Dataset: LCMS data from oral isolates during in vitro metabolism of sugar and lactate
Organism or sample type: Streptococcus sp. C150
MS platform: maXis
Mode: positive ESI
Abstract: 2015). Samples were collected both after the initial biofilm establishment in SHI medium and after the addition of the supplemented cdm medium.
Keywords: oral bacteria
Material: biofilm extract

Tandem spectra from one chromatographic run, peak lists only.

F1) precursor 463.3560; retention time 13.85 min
<463.358, 100> <461.338, 45> <107.966, 11> <135.004, 11> <158.960, 10> <199.087, 10> <323.217, 9> <417.399, 9> <338.962, 9> <200.953, 8> <395.142, 8> <309.985, 8> <461.492, 8> <460.782, 8> <287.972, 7> <173.079, 7> <326.219, 7> <425.335, 7> <268.958, 7> <270.265, 7> <460.423, 7> <460.321, 7>

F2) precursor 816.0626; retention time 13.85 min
<150.128, 100> <151.132, 29> <816.052, 24> <184.073, 18> <217.102, 13> <270.982, 12> <226.952, 11> <271.205, 9> <480.512, 9> <625.498, 9> <167.980, 8> <748.516, 8> <813.634, 8> <296.199, 8> <375.231, 8> <421.912, 8> <447.901, 8> <749.485, 8> <463.019, 7> <540.888, 7> <337.108, 7> <563.404, 7>

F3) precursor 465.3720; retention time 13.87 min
<465.370, 100> <463.379, 39> <463.354, 30> <462.393, 27> <226.949, 17> <243.947, 10> <261.909, 10> <421.344, 9> <445.367, 8> <155.102, 8> <418.990, 8> <463.300, 8> <195.103, 7> <214.251, 7> <197.977, 7> <270.979, 7> <242.922, 7> <200.949, 7> <242.286, 7> <379.309, 6> <420.332, 6> <450.328, 6>

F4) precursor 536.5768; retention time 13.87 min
<536.579, 100> <284.290, 15> <520.505, 10> <534.596, 9> <257.106, 8> <150.973, 7> <521.533, 6> <264.272, 6> <492.969, 6> <150.123, 6> <298.347, 6> <400.986, 6> <256.275, 5> <270.320, 5> <369.371, 5> <493.371, 5> <521.508, 5> <226.868, 5> <158.965, 5> <286.295, 5> <354.979, 5> <533.880, 5>

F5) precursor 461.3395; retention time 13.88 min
<461.338, 100> <459.328, 43> <158.961, 21> <255.927, 19> <175.140, 18> <226.952, 17> <458.343, 17> <459.415, 17> <243.950, 17> <268.961, 16> <265.967, 15> <238.915, 14> <458.399, 14> <395.890, 14> <418.278, 13> <419.328, 13> <260.953, 12> <393.908, 12> <424.442, 11> <443.035, 11> <443.747, 11> <200.956, 11>

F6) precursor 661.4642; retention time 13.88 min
<661.465, 100> <591.499, 34> <592.495, 22> <659.433, 19> <150.128, 18> <359.211, 18> <134.998, 17> <489.360, 16> <467.378, 14> <252.883, 14> <155.107, 13> <283.162, 12> <659.528, 12> <357.207, 11> <159.981, 11> <509.247, 11> <468.403, 11> <110.127, 11> <659.484, 11> <218.111, 10> <223.193, 10> <247.021, 10>

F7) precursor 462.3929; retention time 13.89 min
<462.392, 100> <226.951, 19> <135.001, 16> <202.987, 10> <158.958, 10> <327.003, 9> <423.004, 9> <280.146, 9> <422.173, 9> <395.042, 8> <260.949, 8> <332.173, 8> <162.132, 8> <453.810, 8> <200.956, 7> <265.963, 7> <274.917, 7> <326.909, 7> <259.095, 7> <281.243, 7> <270.985, 6> <266.980, 6>

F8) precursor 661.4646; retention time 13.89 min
<661.461, 100> <217.108, 24> <150.127, 20> <591.491, 20> <359.223, 15> <659.463, 12> <592.497, 10> <95.084, 10> <437.302, 10> <439.222, 9> <521.513, 9> <221.226, 9> <345.226, 8> <360.229, 8> <200.953, 8> <235.134, 8> <299.155, 8> <659.668, 8> <155.099, 8> <184.891, 8> <484.385, 8> <262.257, 7>

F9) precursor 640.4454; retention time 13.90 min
<640.440, 100> <277.915, 12> <437.897, 12> <597.469, 12> <302.199, 12> <339.186, 11> <638.595, 10> <421.904, 10> <315.202, 10> <218.923, 10> <355.183, 10> <601.862, 10> <136.109, 9> <172.989, 9> <574.831, 9> <337.186, 9> <359.213, 9> <242.946, 8> <598.849, 8> <273.198, 8> <502.496, 8> <503.925, 8>

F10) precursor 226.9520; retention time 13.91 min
<97.099, 100> <158.965, 70> <90.978, 60> <118.967, 57> <209.172, 57> <140.155, 52> <143.960, 50> <210.111, 49> <98.957, 44> <211.128, 42> <212.124, 40> <126.968, 38> <184.209, 36> <116.974, 35>

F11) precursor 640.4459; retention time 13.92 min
<640.437, 100> <158.962, 14> <283.170, 13> <341.210, 12> <364.916, 11> <325.227, 11> <137.107, 10> <598.459, 10> <327.231, 10> <117.090, 9> <239.959, 9> <509.206, 9> <571.519, 9> <602.429, 9> <638.550, 9> <225.052, 9> <300.182, 9> <597.439, 9> <232.207, 9> <226.956, 9> <599.463, 9> <600.472, 9>

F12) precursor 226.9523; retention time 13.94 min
<158.965, 100> <120.970, 58> <111.111, 47> <109.093, 43> <140.995, 43> <209.114, 43> <128.146, 39> <211.143, 36> <100.961, 35> <132.069, 32> <100.077, 30> <211.122, 30> <97.099, 29> <173.107, 27> <225.138, 27> <185.110, 24> <198.105, 23> <212.148, 19>

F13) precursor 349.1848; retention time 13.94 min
<349.183, 100> <328.253, 13> <347.165, 11> <213.019, 11> <308.259, 10> <217.212, 9> <289.097, 8> <305.206, 8> <262.250, 7> <345.138, 6> <214.963, 5> <215.141, 5>

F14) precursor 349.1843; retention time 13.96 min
<349.187, 100> <150.131, 9> <278.141, 8> <308.266, 8> <196.046, 6> <347.167, 6> <347.219, 6> <293.169, 6> <107.961, 4>

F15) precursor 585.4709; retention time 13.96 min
<585.467, 100> <583.451, 18> <430.920, 17> <150.131, 16> <379.918, 16> <243.940, 16> <311.935, 14> <226.952, 12> <268.113, 10> <299.307, 10> <315.150, 10> <443.261, 10> <258.218, 9> <538.567, 9> <518.477, 8> <294.936, 8> <297.145, 8> <310.991, 8> <448.961, 8> <270.972, 8> <291.087, 8> <300.230, 8>

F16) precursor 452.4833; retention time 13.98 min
<452.479, 100> <256.266, 10> <285.299, 8> <296.258, 7> <228.959, 7> <450.455, 7> <150.929, 6> <228.231, 6> <315.006, 6> <450.305, 6> <216.925, 6> <313.283, 5> <450.708, 5> <257.268, 5> <404.985, 5> <450.383, 5> <242.289, 5> <100.075, 4> <282.944, 4> <157.118, 4> <172.168, 4> <200.198, 4>

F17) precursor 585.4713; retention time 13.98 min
<585.470, 100> <226.952, 31> <583.483, 19> <184.126, 17> <283.088, 16> <447.886, 15> <369.348, 14> <509.548, 14> <270.970, 14> <176.994, 13> <582.169, 13> <381.961, 12> <462.869, 12> <129.984, 12> <158.968, 12> <135.001, 11> <448.931, 11> <345.274, 11> <225.126, 11> <288.160, 11> <243.940, 10> <298.343, 10>

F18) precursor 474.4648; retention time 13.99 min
<474.462, 100> <135.003, 32> <270.975, 30> <472.420, 29> <200.957, 23> <204.982, 22> <471.350, 21> <158.970, 20> <454.353, 18> <433.328, 18> <341.038, 16> <173.071, 16> <472.315, 16> <336.923, 14> <427.403, 14> <255.939, 14> <433.365, 12> <471.433, 12> <363.170, 12> <226.956, 12> <431.337, 12> <173.139, 11>

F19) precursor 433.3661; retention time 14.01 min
<433.364, 100> <226.951, 32> <158.964, 20> <430.359, 12> <431.321, 10> <150.128, 9> <376.288, 7> <217.110, 7> <321.138, 7> <149.023, 7> <221.978, 7> <286.080, 7> <424.262, 7> <228.947, 6> <254.884, 6> <431.143, 5> <132.988, 5> <244.021, 4>

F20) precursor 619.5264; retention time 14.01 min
<619.527, 100> <475.986, 79> <617.508, 75> <558.019, 70> <540.006, 64> <455.988, 56> <331.951, 50> <617.929, 48> <393.964, 46> <541.010, 46> <477.989, 43> <413.976, 42> <617.424, 40> <617.459, 38> <265.970, 33> <429.979, 32> <182.966, 30> <226.949, 30> <103.003, 29> <577.403, 29> <239.241, 28> <173.076, 28>

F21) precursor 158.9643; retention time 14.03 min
<146.086, 100> <145.077, 39> <118.066, 34> <132.069, 34> <143.076, 26>

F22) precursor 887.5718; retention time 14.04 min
<887.573, 100> <294.937, 37> <226.956, 31> <823.638, 21> <885.649, 21> <470.306, 18> <173.086, 18> <496.856, 16> <884.409, 16> <310.949, 16> <223.892, 16> <822.652, 15> <842.915, 15> <883.667, 15> <645.490, 14> <287.155, 14> <146.985, 14> <177.052, 14> <718.491, 14> <748.541, 14> <158.964, 13> <237.110, 13>

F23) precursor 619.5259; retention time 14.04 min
<617.499, 100> <455.991, 63> <540.009, 58> <475.993, 48> <311.945, 45> <477.988, 44> <616.585, 43> <149.099, 43> <329.965, 39> <265.960, 35> <358.954, 31> <287.202, 30> <288.999, 30> <303.235, 30> <125.988, 29> <291.974, 29> <559.466, 29> <543.966, 28> <188.981, 28> <413.988, 28> <607.535, 27> <205.079, 27>

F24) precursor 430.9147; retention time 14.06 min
<226.950, 100> <158.963, 18> <159.008, 12> <428.313, 12> <429.360, 12> <429.320, 11> <228.959, 11> <151.135, 10> <337.172, 10> <362.939, 9> <415.137, 9> <134.999, 8> <227.959, 8> <294.938, 8> <383.994, 7> <325.134, 7> <393.995, 7> <380.985, 7> <373.344, 6> <398.269, 6>

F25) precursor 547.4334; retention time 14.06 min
<547.433, 100> <545.380, 32> <545.471, 28> <210.189, 28> <298.348, 27> <217.110, 23> <243.953, 23> <151.122, 18> <132.988, 18> <272.981, 18> <256.258, 17> <216.927, 17> <544.558, 15> <530.258, 15> <544.489, 15> <367.182, 14> <325.332, 14> <531.519, 14> <544.272, 14> <270.320, 14> <211.192, 13> <442.047, 13>

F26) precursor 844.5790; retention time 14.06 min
<844.578, 100> <842.534, 26> <150.123, 25> <775.538, 24> <825.713, 20> <662.637, 20> <217.103, 19> <775.640, 19> <773.628, 18> <774.519, 18> <842.632, 18> <278.287, 17> <280.316, 17> <282.285, 16> <135.121, 15> <389.186, 15> <228.959, 14> <362.920, 14> <798.667, 14> <218.105, 13> <270.975, 13> <673.883, 13>

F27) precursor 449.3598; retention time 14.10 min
<449.361, 100> <226.948, 34> <216.931, 17> <245.912, 16> <403.230, 12> <243.939, 11> <407.015, 10> <447.217, 10> <447.357, 10> <307.188, 10> <281.167, 9> <412.360, 9> <317.139, 9> <430.309, 9> <391.329, 8> <272.202, 7> <264.926, 6> <447.285, 6> <447.802, 5> <378.198, 5>

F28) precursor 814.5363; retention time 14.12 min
<150.127, 100> <814.528, 94> <184.073, 32> <226.949, 20> <270.974, 19> <621.537, 16> <812.582, 14> <402.187, 13> <299.070, 13> <810.543, 12> <610.926, 11> <745.483, 11> <185.072, 11> <600.492, 11> <218.102, 11> <206.141, 10> <406.939, 10> <643.560, 10> <474.945, 10> <812.694, 10> <135.102, 10> <301.905, 10>

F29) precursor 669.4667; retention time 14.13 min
<669.468, 100> <136.114, 28> <135.003, 25> <265.967, 25> <253.307, 19> <226.950, 18> <150.128, 15> <666.649, 15> <355.043, 15> <401.940, 15> <627.889, 15> <313.308, 14> <325.178, 14> <190.969, 14> <667.822, 14> <129.985, 13> <467.239, 13> <537.902, 13> <630.441, 13> <265.247, 13> <667.657, 13> <368.194, 12>

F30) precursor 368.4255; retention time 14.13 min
<368.425, 100> <366.137, 14> <365.122, 10> <148.929, 9> <172.109, 9> <361.178, 9> <365.853, 9> <296.134, 8> <303.016, 8> <327.233, 8> <231.099, 8> <320.027, 8> <135.001, 7> <252.877, 7> <328.221, 7> <236.207, 7> <293.108, 7> <286.996, 7> <169.098, 6> <323.142, 6> <366.375, 6> <365.172, 5>

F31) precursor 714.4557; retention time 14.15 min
<714.451, 100> <150.126, 38> <348.110, 31> <346.109, 24> <577.551, 19> <429.290, 14> <368.350, 13> <712.627, 12> <146.105, 12> <443.249, 12> <226.952, 11> <438.973, 11> <689.487, 11> <174.940, 11> <209.198, 11> <645.542, 11> <181.085, 10> <244.945, 10> <207.222, 10> <305.192, 10> <643.509, 10> <670.581, 10>

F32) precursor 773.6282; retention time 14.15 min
<773.625, 100> <490.354, 40> <226.958, 33> <150.124, 33> <489.348, 31> <167.985, 27> <579.531, 25> <299.118, 24> <322.709, 23> <430.905, 23> <718.459, 22> <770.572, 21> <771.498, 20> <363.967, 20> <485.348, 20> <397.039, 19> <468.379, 19> <742.535, 19> <599.434, 19> <158.964, 19> <702.888, 19> <721.450, 19>

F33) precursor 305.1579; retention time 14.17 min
<305.158, 100> <303.139, 12> <236.167, 6> <262.157, 5> <188.896, 4> <212.232, 3> <301.864, 2>

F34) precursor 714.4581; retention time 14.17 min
<714.457, 100> <346.110, 30> <150.129, 16> <247.243, 16> <376.324, 13> <368.343, 12> <316.098, 11> <162.145, 10> <369.350, 10> <347.138, 9> <577.560, 9> <326.291, 9> <354.343, 9> <255.212, 8> <217.189, 8> <92.888, 8> <134.110, 8> <287.155, 8> <342.724, 8> <587.392, 8> <711.321, 8> <205.062, 8>

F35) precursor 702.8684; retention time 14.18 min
<669.473, 100> <699.986, 95> <226.952, 78> <129.987, 68> <430.917, 68> <125.005, 58> <353.305, 58> <453.345, 57> <587.570, 57> <566.891, 54> <698.926, 54> <300.193, 52> <490.365, 51> <394.327, 50> <409.275, 50> <431.929, 50> <701.019, 50> <398.154, 49> <564.533, 49> <700.629, 47> <150.129, 46> <265.968, 46>

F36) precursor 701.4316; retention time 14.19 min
<701.426, 100> <226.954, 41> <158.962, 21> <362.920, 18> <380.747, 18> <304.974, 15> <669.432, 14> <698.983, 14> <324.242, 13> <391.298, 13> <431.916, 13> <291.984, 13> <669.462, 13> <468.311, 13> <697.649, 13> <150.131, 12> <669.451, 12> <184.069, 12> <699.227, 12> <460.877, 12> <563.540, 11> <655.490, 11>

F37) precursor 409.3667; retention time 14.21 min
<409.366, 100> <283.235, 12> <407.353, 7> <134.999, 6> <120.986, 5> <242.928, 5> <184.072, 5> <214.179, 5> <340.962, 4> <271.044, 4> <284.242, 4> <203.061, 4> <270.971, 4> <352.311, 3> <143.090, 3> <173.136, 3> <121.102, 3> <183.077, 3> <177.163, 2> <404.718, 2> <216.963, 2> <217.192, 2>

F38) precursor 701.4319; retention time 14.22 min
<701.429, 100> <669.460, 17> <226.951, 15> <699.486, 15> <431.917, 14> <307.212, 13> <699.005, 13> <515.482, 12> <671.788, 12> <228.962, 12> <569.398, 12> <276.223, 11> <633.492, 11> <699.625, 10> <430.915, 10> <233.067, 10> <416.302, 10> <566.901, 10> <699.258, 10> <698.935, 9> <598.850, 9> <632.866, 9>

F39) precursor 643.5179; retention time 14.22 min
<643.514, 100> <641.524, 53> <359.219, 50> <641.427, 44> <599.485, 36> <357.203, 34> <640.399, 25> <640.942, 23> <219.215, 21> <640.909, 21> <294.949, 21> <641.467, 21> <441.236, 20> <337.216, 20> <299.153, 19> <469.927, 19> <296.261, 18> <576.499, 18> <360.234, 18> <508.924, 18> <150.128, 17> <573.529, 17>

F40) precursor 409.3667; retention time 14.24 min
<409.364, 100> <340.965, 6> <285.256, 5> <270.976, 5> <353.264, 5> <272.997, 5> <199.155, 5> <217.157, 5> <407.345, 5> <135.006, 4> <137.009, 4> <146.997, 4> <241.188, 4> <239.241, 4> <283.240, 4> <123.112, 4> <407.428, 3> <338.991, 2> <334.149, 2> <335.231, 2>

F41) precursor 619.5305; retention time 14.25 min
<619.524, 100> <540.007, 79> <393.974, 71> <135.003, 67> <455.989, 63> <616.481, 60> <617.428, 51> <617.573, 50> <477.988, 48> <475.999, 46> <225.094, 41> <182.969, 41> <541.017, 40> <617.477, 40> <150.125, 37> <353.010, 37> <416.956, 36> <549.274, 36> <413.981, 35> <542.024, 35> <244.936, 34> <289.943, 34>

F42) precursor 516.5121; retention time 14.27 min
<516.511, 100> <226.954, 25> <243.943, 11> <514.405, 11> <159.970, 10> <309.988, 10> <137.132, 9> <244.983, 9> <140.139, 9> <107.962, 9> <158.968, 8> <477.329, 8> <143.014, 8> <364.879, 8> <120.986, 7> <216.911, 7> <315.004, 7> <478.382, 7> <298.358, 7> <362.928, 7> <514.457, 7> <355.276, 7>

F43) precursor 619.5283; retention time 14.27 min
<393.971, 100> <619.530, 94> <477.996, 75> <331.950, 60> <476.001, 60> <413.984, 54> <292.930, 53> <558.023, 53> <270.974, 52> <616.494, 51> <455.991, 46> <353.969, 43> <247.935, 40> <284.175, 40> <541.037, 40> <291.940, 39> <309.951, 39> <617.916, 37> <258.929, 36> <330.967, 36> <310.998, 35> <248.029, 35>

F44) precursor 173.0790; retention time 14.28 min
<173.079, 100> <159.101, 15> <124.039, 7> <135.103, 7> <116.946, 6> <121.089, 6>

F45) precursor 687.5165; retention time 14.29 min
<619.526, 100> <620.529, 47> <685.436, 33> <621.524, 25> <685.548, 24> <226.952, 17> <361.254, 15> <517.391, 13> <619.471, 13> <684.410, 13> <685.665, 12> <456.950, 12> <617.508, 11> <298.279, 11> <518.389, 11> <270.985, 11> <109.100, 10> <472.978, 10> <200.957, 10> <232.102, 10> <265.195, 10> <309.995, 10>

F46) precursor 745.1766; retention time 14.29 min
<709.380, 100> <674.608, 24> <619.534, 22> <135.004, 19> <150.131, 17> <742.651, 17> <200.951, 16> <270.974, 15> <611.924, 14> <745.182, 14> <620.532, 14> <742.508, 13> <580.277, 13> <149.018, 12> <500.906, 12> <611.885, 12> <369.884, 11> <549.867, 11> <710.353, 11> <714.661, 11> <480.543, 11> <271.982, 11>

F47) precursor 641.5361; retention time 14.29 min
<641.532, 100> <639.398, 20> <473.207, 16> <148.960, 13> <310.202, 13> <462.330, 13> <638.620, 13> <362.924, 13> <600.512, 12> <259.098, 12> <281.149, 12> <310.150, 12> <321.249, 11> <345.219, 11> <597.414, 11> <622.401, 11> <341.207, 10> <475.194, 10> <226.957, 10> <340.198, 10> <505.862, 10> <347.213, 9>

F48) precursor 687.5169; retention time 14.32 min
<619.526, 100> <620.529, 62> <685.432, 34> <621.538, 24> <685.559, 21> <495.393, 16> <132.988, 13> <211.206, 12> <641.491, 12> <685.527, 12> <225.162, 12> <135.001, 11> <173.086, 11> <467.871, 11> <677.934, 11> <386.212, 10> <518.948, 10> <621.273, 10> <216.925, 10> <271.982, 10> <406.229, 10> <627.544, 9>

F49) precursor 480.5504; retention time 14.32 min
<480.552, 100> <226.949, 14> <256.303, 11> <478.355, 10> <216.919, 9> <158.962, 8> <421.389, 8> <218.914, 8> <478.455, 7> <368.935, 7> <379.774, 7> <243.943, 7> <473.787, 6> <478.516, 6> <354.282, 6> <356.319, 6> <208.893, 5> <411.326, 5> <381.319, 5> <478.324, 5> <200.198, 5> <475.543, 5>

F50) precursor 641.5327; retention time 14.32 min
<641.532, 100> <639.398, 18> <599.480, 15> <150.128, 15> <639.502, 13> <514.289, 10> <324.198, 9> <437.870, 9> <463.918, 9> <217.098, 8> <600.490, 8> <434.165, 8> <473.206, 8> <221.098, 8> <284.275, 7> <197.974, 7> <218.923, 7> <356.184, 7> <359.225, 7> <331.118, 7> <380.973, 7> <156.946, 7>

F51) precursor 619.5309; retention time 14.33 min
<619.525, 100> <540.007, 53> <475.994, 34> <393.971, 29> <415.974, 29> <269.934, 25> <477.987, 24> <558.022, 22> <353.961, 22> <351.960, 21> <149.948, 18> <161.105, 18> <328.195, 17> <150.131, 17> <125.986, 16> <351.008, 16> <616.431, 16> <267.940, 16> <266.967, 16> <336.964, 16> <294.936, 15> <288.921, 15>

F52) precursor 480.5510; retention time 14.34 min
<480.550, 100> <313.305, 10> <107.965, 10> <135.004, 9> <242.286, 9> <217.101, 9> <226.949, 9> <256.258, 9> <271.310, 8> <477.385, 8> <478.502, 7> <176.066, 7> <348.039, 6> <396.115, 6> <474.693, 6> <393.320, 5>

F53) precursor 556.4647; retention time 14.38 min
<556.464, 100> <226.951, 25> <516.513, 17> <216.918, 14> <122.072, 12> <420.889, 11> <285.902, 10> <270.966, 10> <372.914, 10> <265.971, 9> <500.381, 9> <554.423, 9> <136.111, 8> <501.383, 8> <466.529, 8> <554.650, 8> <300.314, 8> <129.989, 8> <495.411, 8> <217.105, 8> <553.450, 8> <389.953, 7>

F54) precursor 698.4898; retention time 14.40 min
<698.484, 100> <311.297, 36> <150.127, 30> <563.154, 17> <120.965, 17> <696.632, 15> <421.287, 14> <696.792, 14> <135.004, 14> <696.494, 14> <282.165, 13> <695.614, 13> <312.307, 13> <402.375, 13> <352.905, 12> <158.967, 12> <216.920, 12> <530.845, 11> <498.920, 11> <645.596, 11> <695.395, 11> <164.005, 11>

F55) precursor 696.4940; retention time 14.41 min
<696.496, 100> <226.951, 85> <150.129, 59> <311.295, 56> <422.886, 56> <120.963, 45> <164.006, 40> <375.220, 35> <693.473, 35> <227.955, 29> <191.024, 28> <556.482, 28> <427.281, 28> <559.506, 28> <247.820, 27> <271.225, 26> <222.154, 26> <193.158, 25> <447.900, 25> <352.901, 24> <630.895, 24> <135.006, 24>

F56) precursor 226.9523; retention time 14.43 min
<184.206, 100> <111.115, 86> <139.986, 82> <161.968, 81> <225.210, 66> <158.960, 61> <225.142, 61> <198.123, 58> <184.991, 57> <105.070, 55> <170.081, 54> <195.114, 51> <128.140, 49> <179.983, 49> <97.103, 48> <171.084, 48> <211.100, 42> <167.137, 37> <212.133, 34>

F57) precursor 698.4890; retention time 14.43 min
<698.484, 100> <696.498, 49> <312.300, 31> <696.645, 27> <226.952, 26> <164.007, 25> <158.961, 21> <616.447, 18> <695.508, 18> <409.283, 17> <150.126, 15> <694.621, 15> <696.581, 15> <654.470, 14> <135.004, 14> <362.918, 14> <695.557, 14> <630.550, 13> <356.921, 13> <200.954, 13> <490.868, 12> <123.108, 12>

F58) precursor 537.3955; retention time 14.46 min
<537.394, 100> <336.932, 31> <226.955, 27> <200.950, 22> <198.995, 18> <260.138, 18> <467.396, 18> <268.961, 16> <307.275, 15> <492.532, 15> <169.138, 15> <329.026, 15> <534.534, 15> <535.420, 15> <265.963, 14> <494.536, 14> <264.262, 13> <333.943, 13> <367.084, 12> <404.916, 12> <262.248, 12> <534.501, 12>
